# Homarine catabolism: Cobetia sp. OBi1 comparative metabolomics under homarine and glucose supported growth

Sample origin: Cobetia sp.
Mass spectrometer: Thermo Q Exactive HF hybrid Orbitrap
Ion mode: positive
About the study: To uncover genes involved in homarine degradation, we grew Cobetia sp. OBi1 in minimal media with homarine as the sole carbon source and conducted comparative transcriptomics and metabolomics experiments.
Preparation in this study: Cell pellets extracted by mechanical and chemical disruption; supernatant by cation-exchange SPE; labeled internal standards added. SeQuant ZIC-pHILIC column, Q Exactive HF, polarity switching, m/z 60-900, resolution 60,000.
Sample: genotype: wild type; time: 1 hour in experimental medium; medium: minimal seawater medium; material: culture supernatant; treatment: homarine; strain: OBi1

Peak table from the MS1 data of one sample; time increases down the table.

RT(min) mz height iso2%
2.81 101.060 2.7e4 -
2.81 169.097 2.7e4 -
2.81 167.107 2.3e4 -
2.81 127.123 2.2e4 -
2.81 125.096 2.2e4 -
2.82 384.403 2.8e4 -
2.82 165.991 2.5e4 -
2.82 230.093 2.4e4 -
2.82 126.128 2.4e4 -
2.82 237.091 2.1e4 -
2.82 149.060 2.1e4 -
2.82 126.044 2.0e4 -
2.84 216.096 3.1e4 -
2.84 230.085 1.9e4 -
2.85 116.127 2.8e4 -
2.85 375.157 2.7e4 -
2.85 89.060 2.5e4 -
2.85 162.103 2.1e4 -
2.87 159.113 2.8e4 -
2.87 193.134 2.7e4 -
2.90 178.058 3.1e4 -
2.90 383.115 3.1e4 -
2.90 286.118 2.5e4 -
2.90 365.317 2.5e4 -
2.90 168.096 2.1e4 -
2.90 97.085 2.0e4 -
2.90 141.051 1.9e4 -
2.90 493.349 1.9e4 -
2.91 165.066 3.9e4 -
2.91 184.097 2.4e4 -
2.91 156.139 2.2e4 -
2.91 243.207 2.1e4 -
2.91 318.301 2.0e4 -
2.93 126.078 9.5e4 -
2.93 216.114 5.0e4 -
2.93 213.160 2.6e4 -
2.93 709.516 2.5e4 -
2.93 127.062 2.4e4 -
2.93 384.359 2.1e4 -
2.93 114.067 2.0e4 -
2.94 203.101 2.4e4 -
2.94 175.040 2.4e4 -
2.94 215.089 2.2e4 -
2.96 208.155 9.2e4 -
2.96 131.076 6.7e4 -
2.96 174.186 3.2e4 -
2.96 273.127 2.8e4 -
2.96 344.299 2.4e4 -
2.99 344.993 6.7e4 -
2.99 257.153 3.6e4 -
2.99 155.082 2.8e4 -
2.99 136.076 2.6e4 -
2.99 228.124 2.6e4 -
2.99 313.177 2.5e4 -
2.99 183.150 2.2e4 -
2.99 198.067 2.0e4 -
2.99 167.089 2.0e4 -
3.01 147.077 3.4e4 -
3.01 84.058 2.8e4 -
3.01 261.121 2.7e4 -
3.01 185.165 2.0e4 -
3.02 61.040 2.2e5 -
3.02 122.024 1.1e5 -
3.02 332.186 2.7e4 -
3.02 155.118 2.5e4 -
3.04 126.078 1.2e5 -
3.04 126.055 1.1e5 -
3.04 105.045 7.1e4 -
3.05 216.124 2.7e4 -
3.05 197.129 2.1e4 -
3.05 121.059 2.0e4 -
3.07 181.015 3.9e4 -
3.07 206.082 2.1e4 -
3.07 135.077 2.0e4 -
3.08 162.055 3.6e4 -
3.08 148.040 2.2e4 -
3.08 187.087 1.9e4 -
3.10 258.170 2.7e4 -
3.10 219.171 2.5e4 -
3.10 100.040 2.2e4 -
3.10 212.165 2.0e4 -
3.11 126.078 1.1e5 -
3.11 165.991 2.3e4 -
3.11 493.349 2.1e4 -
3.13 125.096 3.0e4 -
3.13 101.060 2.1e4 -
3.13 384.404 2.0e4 -
3.13 153.103 2.0e4 -
3.14 122.060 3.1e4 -
3.16 156.066 3.5e4 -
3.17 224.100 3.5e4 -
3.17 382.073 2.4e4 -
3.19 218.139 2.4e4 -
3.19 121.029 2.4e4 -
3.19 403.047 2.3e4 -
3.19 135.056 2.2e4 -
3.20 176.002 6.3e4 -
3.20 124.076 6.2e4 -
3.20 493.328 3.1e4 -
3.20 371.093 2.6e4 -
3.20 202.217 2.2e4 -
3.20 193.134 1.9e4 -
3.20 240.233 1.9e4 -
3.22 148.051 5.9e4 -
3.22 312.230 3.8e4 -
3.22 375.157 3.1e4 -
3.22 663.454 2.8e4 -
3.22 179.064 2.6e4 -
3.22 127.062 2.2e4 -
3.22 164.107 2.2e4 -
3.22 192.124 2.1e4 -
3.22 187.127 2.0e4 -
3.22 511.069 1.9e4 -
3.24 125.083 1.5e5 -
3.24 75.064 1.0e5 -
3.24 112.062 1.0e5 -
3.24 369.135 7.4e4 -
3.24 324.041 6.8e4 -
3.24 245.096 4.0e4 -
3.24 536.166 2.8e4 -
3.24 170.027 2.5e4 -
3.24 204.124 2.5e4 -
3.24 243.207 2.5e4 -
3.24 177.114 2.0e4 -
3.24 117.066 2.0e4 -
3.25 443.040 4.4e4 -
3.25 153.066 3.6e4 -
3.25 208.170 2.5e4 -
3.25 113.046 2.1e4 -
3.25 318.301 1.9e4 -
3.28 152.107 2.6e4 -
3.31 460.270 5.6e4 -
3.31 227.212 2.9e4 -
3.31 175.050 2.6e4 -
3.31 153.077 2.5e4 -
3.31 179.064 2.4e4 -
3.31 162.103 2.2e4 -
3.31 136.062 1.9e4 -
3.33 130.006 9.8e4 -
3.33 471.072 6.2e4 -
3.33 312.159 4.1e4 -
3.33 134.081 3.7e4 -
3.33 208.097 3.7e4 -
3.33 158.082 2.8e4 -
3.33 155.082 2.5e4 -
3.33 84.081 2.5e4 -
3.33 332.186 2.1e4 -
3.33 231.077 2.1e4 -
3.34 105.045 7.6e4 -
3.34 175.098 2.3e4 -
3.34 121.053 2.3e4 -
3.34 314.148 2.0e4 -
3.36 196.108 2.0e5 -
3.36 450.341 2.6e4 -
3.36 426.013 2.5e4 -
3.36 323.057 2.4e4 -
3.36 230.093 1.9e4 -
3.37 126.128 2.1e4 -
3.39 275.278 3.1e4 -
3.39 134.072 3.0e4 -
3.39 286.213 2.7e4 -
3.39 431.385 2.7e4 -
3.39 174.149 2.6e4 -
3.39 384.403 2.2e4 -
3.39 116.127 1.9e4 -
3.40 114.055 1.9e4 -
3.42 125.083 1.5e5 -
3.42 493.349 2.5e4 -
3.42 159.031 2.5e4 -
3.42 193.134 2.4e4 -
3.42 312.041 2.3e4 -
3.42 243.207 2.1e4 -
3.42 382.073 2.0e4 -
3.42 127.123 1.9e4 -
3.43 213.066 3.2e4 -
3.43 79.042 2.4e4 -
3.43 262.144 1.9e4 -
3.45 98.061 2.1e5 -
3.45 169.002 1.9e4 -
3.46 101.072 2.0e5 -
3.46 113.071 9.2e4 -
3.46 112.087 8.8e4 -
3.46 140.082 5.8e4 -
3.46 122.072 5.4e4 -
3.46 128.082 5.0e4 -
3.46 117.067 4.5e4 -
3.46 154.098 3.6e4 -
3.46 132.003 3.4e4 -
3.46 102.056 2.8e4 -
3.46 155.082 2.8e4 -
3.46 131.082 2.7e4 -
3.46 177.114 2.5e4 -
3.46 332.186 2.0e4 -
3.46 68.050 2.0e4 -
3.46 164.082 1.9e4 -
3.48 155.118 2.6e4 -
3.48 189.114 2.5e4 -
3.48 135.056 2.3e4 -
3.48 167.107 2.2e4 -
3.48 175.050 2.0e4 -
3.50 207.124 2.9e4 -
3.50 153.077 2.6e4 -
3.50 230.093 2.5e4 -
3.50 235.072 2.5e4 -
3.50 202.217 2.1e4 -
3.51 170.081 2.1e5 -
3.51 354.099 1.8e5 -
3.51 119.061 1.4e5 -
3.51 158.093 5.8e4 -
3.51 112.040 3.6e4 -
3.51 230.085 3.0e4 -
3.51 136.076 2.5e4 -
3.51 663.455 2.1e4 -
3.51 168.102 2.1e4 -
3.51 134.060 1.9e4 -
3.53 358.991 3.9e4 -
3.54 709.516 2.2e4 -
3.54 97.992 2.1e4 -
3.54 141.051 2.0e4 -
3.56 60.058 8.1e4 -
3.56 172.133 2.0e4 -
3.56 185.173 2.0e4 -
3.57 472.177 3.1e4 -
3.57 122.060 2.2e4 -
3.57 286.118 2.1e4 -
3.57 151.012 2.1e4 -
3.57 126.128 2.1e4 -
3.59 75.056 1.3e5 -
3.59 175.098 1.9e4 -
3.60 174.113 1.0e5 -
3.60 186.197 3.9e4 -
3.60 94.041 2.4e4 -
3.60 167.082 2.3e4 -
3.60 334.311 2.2e4 -
3.62 215.082 7.0e4 -
3.62 310.045 3.4e4 -
3.62 179.064 2.6e4 -
3.62 316.285 2.6e4 -
3.62 213.160 2.1e4 -
3.62 400.993 2.0e4 -
3.62 162.103 2.0e4 -
3.63 97.040 1.4e5 -
3.63 290.269 8.4e4 -
3.63 133.134 2.2e4 -
3.65 112.051 6.2e4 -
3.65 100.040 2.6e4 -
3.65 131.082 2.5e4 -
3.65 198.113 1.9e4 -
3.66 342.108 3.3e4 -
3.66 231.134 3.0e4 -
3.66 240.233 2.3e4 -
3.66 214.984 2.2e4 -
3.66 165.091 2.0e4 -
3.66 318.301 1.9e4 -
3.68 357.989 1.4e5 -
3.68 366.052 1.3e5 -
3.68 99.068 1.1e5 -
3.68 84.045 4.7e4 -
3.68 227.413 2.9e4 -
3.68 136.040 2.3e4 -
3.69 96.081 2.1e5 -
3.69 97.077 1.6e5 -
3.69 411.110 1.0e5 -
3.69 105.045 6.8e4 -
3.69 453.406 3.1e4 -
3.69 121.029 2.8e4 -
3.69 77.039 2.2e4 -
3.69 135.077 1.9e4 -
3.71 160.097 8.5e4 -
3.71 263.084 4.5e4 -
3.71 141.066 4.1e4 -
3.71 424.105 2.4e4 -
3.72 230.045 2.4e4 -
3.72 165.139 2.0e4 -
3.74 128.071 7.8e4 -
3.74 111.045 3.7e4 -
3.74 343.174 3.5e4 -
3.74 231.077 2.5e4 -
3.74 313.176 2.5e4 -
3.75 219.171 3.3e4 -
3.75 511.069 2.7e4 -
3.75 202.108 2.5e4 -
3.75 219.048 2.3e4 -
3.75 243.207 2.2e4 -
3.75 127.123 2.0e4 -
3.75 148.097 2.0e4 -
3.77 145.097 7.9e4 -
3.77 182.082 4.1e4 -
3.77 473.266 3.5e4 -
3.77 164.035 3.5e4 -
3.77 126.078 3.3e4 -
3.77 117.068 3.2e4 -
3.77 259.166 3.1e4 -
3.77 153.103 2.6e4 -
3.77 314.148 2.6e4 -
3.77 721.507 2.1e4 -
3.79 272.970 9.2e4 -
3.79 376.141 8.2e4 -
3.79 354.170 4.0e4 -
3.79 163.098 3.7e4 -
3.79 173.101 2.6e4 -
3.79 428.276 2.3e4 -
3.80 118.123 8.4e4 -
3.80 189.114 3.5e4 -
3.80 273.127 2.6e4 -
3.80 272.295 2.5e4 -
3.80 133.106 2.5e4 -
3.80 157.097 2.3e4 -
3.80 328.191 2.1e4 -
3.80 137.097 1.9e4 -
3.82 340.084 1.3e5 -
3.82 449.338 9.5e4 -
3.82 275.118 5.7e4 -
3.82 155.155 4.2e4 -
3.82 261.121 3.9e4 -
3.82 220.170 3.2e4 -
3.82 437.044 2.9e4 -
3.82 126.128 2.7e4 -
3.82 412.390 2.5e4 -
3.82 168.066 2.3e4 -
3.82 384.403 2.0e4 -
3.82 168.139 1.9e4 -
3.83 60.058 7.8e4 -
3.83 140.127 4.3e4 -
3.83 192.066 3.3e4 -
3.83 97.085 2.8e4 -
3.83 358.130 2.7e4 -
3.83 384.359 2.6e4 -
3.83 202.144 2.2e4 -
3.85 258.280 4.1e4 -
3.85 247.166 3.9e4 -
3.85 663.455 2.6e4 -
3.85 198.113 2.3e4 -
3.85 114.055 2.2e4 -
3.85 332.186 2.1e4 -
3.85 428.207 2.1e4 -
3.86 172.097 1.9e5 -
3.86 203.102 3.3e4 -
3.86 68.050 2.2e4 -
3.86 294.952 2.0e4 -
3.88 288.290 4.7e4 -
3.88 138.103 2.9e4 -
3.88 204.124 2.7e4 -
3.88 213.160 2.5e4 -
3.88 294.207 2.3e4 -
3.88 89.060 2.2e4 -
3.89 419.021 3.3e4 -
3.89 323.077 2.7e4 -
3.91 340.268 6.0e4 -
3.91 396.395 4.5e4 -
3.91 173.092 4.1e4 -
3.91 133.064 3.5e4 -
3.91 155.082 3.4e4 -
3.91 407.050 2.9e4 -
3.91 177.114 2.8e4 -
3.91 709.516 2.5e4 -
3.92 120.058 5.6e4 -
3.92 388.212 4.1e4 -
3.92 238.119 2.5e4 -
3.92 318.301 2.2e4 -
3.92 179.064 2.1e4 -
3.94 230.248 1.8e5 -
3.94 302.306 3.2e4 -
3.94 244.191 2.6e4 -
3.95 262.012 6.5e4 -
3.95 162.055 4.2e4 -
3.95 144.066 2.7e4 -
3.97 382.131 1.4e5 -
3.97 132.077 8.5e4 -
3.97 195.088 2.9e4 -
3.97 334.310 2.8e4 -
3.97 209.154 2.1e4 -
3.98 105.045 6.8e4 -
3.98 286.213 3.3e4 -
3.98 168.004 3.0e4 -
3.98 72.045 2.4e4 -
3.98 121.068 2.4e4 -
3.98 213.094 1.9e4 -
3.98 171.138 1.9e4 -
4.00 134.097 2.7e4 -
4.00 158.081 2.6e4 -
4.01 182.166 9.7e4 -
4.01 228.062 7.8e4 -
4.01 708.512 4.9e4 -
4.01 188.128 3.9e4 -
4.01 102.034 2.8e4 -
4.01 164.119 2.6e4 -
4.01 187.145 2.5e4 -
4.01 187.051 2.4e4 -
4.03 259.002 4.1e4 -
4.03 152.082 3.9e4 -
4.03 166.050 3.2e4 -
4.03 543.086 2.8e4 -
4.03 208.170 2.6e4 -
4.03 428.019 2.6e4 -
4.03 218.023 1.9e4 -
4.04 91.042 2.0e5 -
4.04 126.044 1.3e5 -
4.04 315.301 8.1e4 -
4.04 105.045 7.7e4 -
